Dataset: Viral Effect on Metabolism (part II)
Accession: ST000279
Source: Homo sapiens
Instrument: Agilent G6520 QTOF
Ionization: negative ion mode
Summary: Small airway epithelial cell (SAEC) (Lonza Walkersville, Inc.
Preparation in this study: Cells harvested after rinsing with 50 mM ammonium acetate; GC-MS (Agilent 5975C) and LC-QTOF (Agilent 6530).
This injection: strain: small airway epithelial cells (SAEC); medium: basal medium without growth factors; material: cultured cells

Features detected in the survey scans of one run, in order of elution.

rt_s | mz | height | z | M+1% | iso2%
1918 | 211.066 | 1.2e3 | - | - | -
1919 | 341.028 | 1.2e3 | - | - | -
1920 | 204.912 | 8.2e2 | - | - | -
1921 | 287.098 | 8.7e2 | - | - | -
1921 | 271.016 | 8.6e2 | - | - | -
1921 | 390.250 | 8.5e2 | - | - | -
1923 | 176.982 | 7.8e2 | - | - | -
1924 | 248.049 | 1.3e3 | - | - | -
1924 | 307.015 | 1.2e3 | - | - | -
1924 | 377.190 | 7.7e2 | - | - | -
1925 | 414.254 | 1.1e3 | - | - | -
1925 | 530.965 | 8.7e2 | - | - | -
1926 | 194.058 | 7.5e2 | - | - | -
1927 | 212.074 | 7.8e2 | - | - | -
1928 | 336.899 | 1.5e3 | - | - | -
1928 | 327.018 | 1.3e3 | - | - | -
1928 | 361.189 | 7.5e2 | - | - | -
1929 | 262.076 | 1.3e3 | - | - | -
1929 | 116.999 | 1.1e3 | - | - | -
1929 | 191.020 | 8.2e2 | - | - | -
1930 | 269.247 | 1.3e3 | - | - | -
1930 | 325.185 | 1.2e3 | - | - | -
1931 | 195.035 | 7.4e2 | - | - | -
1932 | 183.007 | 1.1e3 | - | - | -
1933 | 881.024 | 1.2e3 | - | - | -
1933 | 196.994 | 9.6e2 | - | - | -
1934 | 116.072 | 1.1e3 | - | - | -
1934 | 156.953 | 1.0e3 | - | - | -
1934 | 291.103 | 8.9e2 | - | - | -
1935 | 258.922 | 1.4e3 | - | - | -
1935 | 307.010 | 1.2e3 | - | - | -
1935 | 271.017 | 8.1e2 | - | - | -
1936 | 220.065 | 1.3e3 | - | - | -
1936 | 327.013 | 1.1e3 | - | - | -
1936 | 461.295 | 8.1e2 | - | - | -
1937 | 344.991 | 1.0e3 | - | - | -
1937 | 780.022 | 9.3e2 | - | - | -
1938 | 291.100 | 1.3e3 | - | - | -
1938 | 250.978 | 8.2e2 | - | - | -
1939 | 352.038 | 1.0e3 | - | - | -
1939 | 475.296 | 7.7e2 | - | - | -
1940 | 255.027 | 1.4e3 | - | - | -
1940 | 156.947 | 1.1e3 | - | - | -
1940 | 706.993 | 1.1e3 | - | - | -
1941 | 234.049 | 1.2e3 | - | - | -
1941 | 432.262 | 1.1e3 | - | - | -
1941 | 263.103 | 1.0e3 | - | - | -
1942 | 327.016 | 1.3e3 | - | - | -
1942 | 276.046 | 8.2e2 | - | - | -
1943 | 248.055 | 1.1e3 | - | - | -
1943 | 287.101 | 9.6e2 | - | - | -
1943 | 366.055 | 8.2e2 | - | - | -
1943 | 310.900 | 8.0e2 | - | - | -
1944 | 156.952 | 1.1e3 | - | - | -
1945 | 234.044 | 1.0e3 | - | - | -
1945 | 250.028 | 9.1e2 | - | - | -
1947 | 366.154 | 7.8e2 | - | - | -
1949 | 307.007 | 1.2e3 | - | - | -
1949 | 448.258 | 9.8e2 | - | - | -
1951 | 461.290 | 8.2e2 | - | - | -
1952 | 271.012 | 1.1e3 | - | - | -
1953 | 263.102 | 9.0e2 | - | - | -
1955 | 196.992 | 8.7e2 | - | - | -
1956 | 248.048 | 1.2e3 | - | - | -
1956 | 365.109 | 9.4e2 | - | - | -
1958 | 156.947 | 1.1e3 | - | - | -
1958 | 356.992 | 8.5e2 | - | - | -
1959 | 388.815 | 7.6e2 | - | - | -
1960 | 174.957 | 1.4e3 | - | - | -
1960 | 155.947 | 1.3e3 | - | - | -
1960 | 307.008 | 1.1e3 | - | - | -
1961 | 261.057 | 1.6e3 | - | - | -
1961 | 234.049 | 9.1e2 | - | - | -
1962 | 286.047 | 7.4e2 | - | - | -
1964 | 269.250 | 9.0e2 | - | - | -
1965 | 288.912 | 1.2e3 | - | - | -
1965 | 336.897 | 1.1e3 | - | - | -
1965 | 261.121 | 7.7e2 | - | - | -
1967 | 352.036 | 1.0e3 | - | - | -
1967 | 882.997 | 8.2e2 | - | - | -
1968 | 262.073 | 1.4e3 | - | - | -
1968 | 233.924 | 1.1e3 | - | - | -
1969 | 114.926 | 8.0e2 | - | - | -
1970 | 310.900 | 7.6e2 | - | - | -
1971 | 271.016 | 9.1e2 | - | - | -
1971 | 191.020 | 7.5e2 | - | - | -
1974 | 194.905 | 1.1e3 | - | - | -
1974 | 232.997 | 1.0e3 | - | - | -
1974 | 347.009 | 9.2e2 | - | - | -
1975 | 254.138 | 8.1e2 | - | - | -
1975 | 98.952 | 8.0e2 | - | - | -
1976 | 291.102 | 1.2e3 | - | - | -
1976 | 194.055 | 9.7e2 | - | - | -
1976 | 204.914 | 8.4e2 | - | - | -
1977 | 286.102 | 1.6e3 | - | - | -
1977 | 145.032 | 8.6e2 | - | - | -
1979 | 215.036 | 1.5e3 | - | - | -
1979 | 446.274 | 7.5e2 | - | - | -
1979 | 119.976 | 7.4e2 | - | - | -
1980 | 365.110 | 8.9e2 | - | - | -
1980 | 156.946 | 8.2e2 | - | - | -
1981 | 183.008 | 9.5e2 | - | - | -
1982 | 156.950 | 9.8e2 | - | - | -
1982 | 449.283 | 7.6e2 | - | - | -
1983 | 234.047 | 1.2e3 | - | - | -
1983 | 269.043 | 1.1e3 | - | - | -
1984 | 263.101 | 8.7e2 | - | - | -
1985 | 334.144 | 1.1e3 | - | - | -
1985 | 293.176 | 7.6e2 | - | - | -
1987 | 192.903 | 9.4e2 | - | - | -
1987 | 186.978 | 9.1e2 | - | - | -
1987 | 347.011 | 8.8e2 | - | - | -
1987 | 194.056 | 7.6e2 | - | - | -
1989 | 194.936 | 1.6e3 | - | - | -
1989 | 271.010 | 1.1e3 | - | - | -
1989 | 234.050 | 9.1e2 | - | - | -
1989 | 244.986 | 7.5e2 | - | - | -
1990 | 194.984 | 1.0e3 | - | - | -
1990 | 195.037 | 8.6e2 | - | - | -
1991 | 318.147 | 9.3e2 | - | - | -
1992 | 307.010 | 1.3e3 | - | - | -
1992 | 194.058 | 8.3e2 | - | - | -
1993 | 286.101 | 1.5e3 | - | - | -
1993 | 271.016 | 9.6e2 | - | - | -
1993 | 630.957 | 8.6e2 | - | - | -
1993 | 354.851 | 8.0e2 | - | - | -
1996 | 204.914 | 9.8e2 | - | - | -
1997 | 366.056 | 7.8e2 | - | - | -
1998 | 265.028 | 7.6e2 | - | - | -
1999 | 287.101 | 7.6e2 | - | - | -
2001 | 341.025 | 1.2e3 | - | - | -
2001 | 234.046 | 1.2e3 | - | - | -
2002 | 248.052 | 1.2e3 | - | - | -
2002 | 288.910 | 1.1e3 | - | - | -
2002 | 194.986 | 9.6e2 | - | - | -
2002 | 176.985 | 9.1e2 | - | - | -
2003 | 312.986 | 1.2e3 | - | - | -
2005 | 365.108 | 1.2e3 | - | - | -
2005 | 262.074 | 1.1e3 | - | - | -
2005 | 185.155 | 9.0e2 | - | - | -
2006 | 263.104 | 8.9e2 | - | - | -
2006 | 132.935 | 8.5e2 | - | - | -
2006 | 310.899 | 8.2e2 | - | - | -
2007 | 116.998 | 8.9e2 | - | - | -
2009 | 196.992 | 7.7e2 | - | - | -
2010 | 345.089 | 9.6e2 | - | - | -
2011 | 291.101 | 1.2e3 | - | - | -
2011 | 334.141 | 8.2e2 | - | - | -
2011 | 383.115 | 7.6e2 | - | - | -
2012 | 194.984 | 9.0e2 | - | - | -
2013 | 212.072 | 7.4e2 | - | - | -
2014 | 174.059 | 1.6e3 | - | - | -
2014 | 344.988 | 1.2e3 | - | - | -
2014 | 341.028 | 1.2e3 | - | - | -
2014 | 345.085 | 9.4e2 | - | - | -
2015 | 356.991 | 9.4e2 | - | - | -
2015 | 287.099 | 8.4e2 | - | - | -
2016 | 365.264 | 1.2e3 | - | - | -
2017 | 336.896 | 7.8e2 | - | - | -
2017 | 251.018 | 7.5e2 | - | - | -
2018 | 448.259 | 1.0e3 | - | - | -
2018 | 132.012 | 7.6e2 | - | - | -
2020 | 248.054 | 1.3e3 | - | - | -
2021 | 269.247 | 1.4e3 | - | - | -
2022 | 234.048 | 1.1e3 | - | - | -
2022 | 176.928 | 7.6e2 | - | - | -
2023 | 366.053 | 9.7e2 | - | - | -
2024 | 196.995 | 9.4e2 | - | - | -
2025 | 984.995 | 1.2e3 | - | - | -
2025 | 339.198 | 1.1e3 | - | - | -
2025 | 254.218 | 7.8e2 | - | - | -
2028 | 286.100 | 1.5e3 | - | - | -
2028 | 134.974 | 8.9e2 | - | - | -
2028 | 388.814 | 8.7e2 | - | - | -
2029 | 416.270 | 9.5e2 | - | - | -
2029 | 185.152 | 7.7e2 | - | - | -
2030 | 156.948 | 1.1e3 | - | - | -
2030 | 188.937 | 7.8e2 | - | - | -
2030 | 263.104 | 7.6e2 | - | - | -
2031 | 155.948 | 9.5e2 | - | - | -
2031 | 336.900 | 9.1e2 | - | - | -
2031 | 269.045 | 9.0e2 | - | - | -
2031 | 212.076 | 8.0e2 | - | - | -
2032 | 194.938 | 1.4e3 | - | - | -
2032 | 448.265 | 8.0e2 | - | - | -
2033 | 194.984 | 1.0e3 | - | - | -
2033 | 271.015 | 7.8e2 | - | - | -
2034 | 447.272 | 8.2e2 | - | - | -
2035 | 352.036 | 1.1e3 | - | - | -
2035 | 307.014 | 1.1e3 | - | - | -
2035 | 345.087 | 1.0e3 | - | - | -
2035 | 311.171 | 9.1e2 | - | - | -
2035 | 234.923 | 8.7e2 | - | - | -
2036 | 448.259 | 9.2e2 | - | - | -
2036 | 316.063 | 7.9e2 | - | - | -
2037 | 220.064 | 1.1e3 | - | - | -
2039 | 286.046 | 7.5e2 | - | - | -
2040 | 365.262 | 1.1e3 | 1 | 35 | -
2040 | 269.245 | 9.9e2 | - | - | -
2041 | 248.053 | 1.2e3 | - | - | -
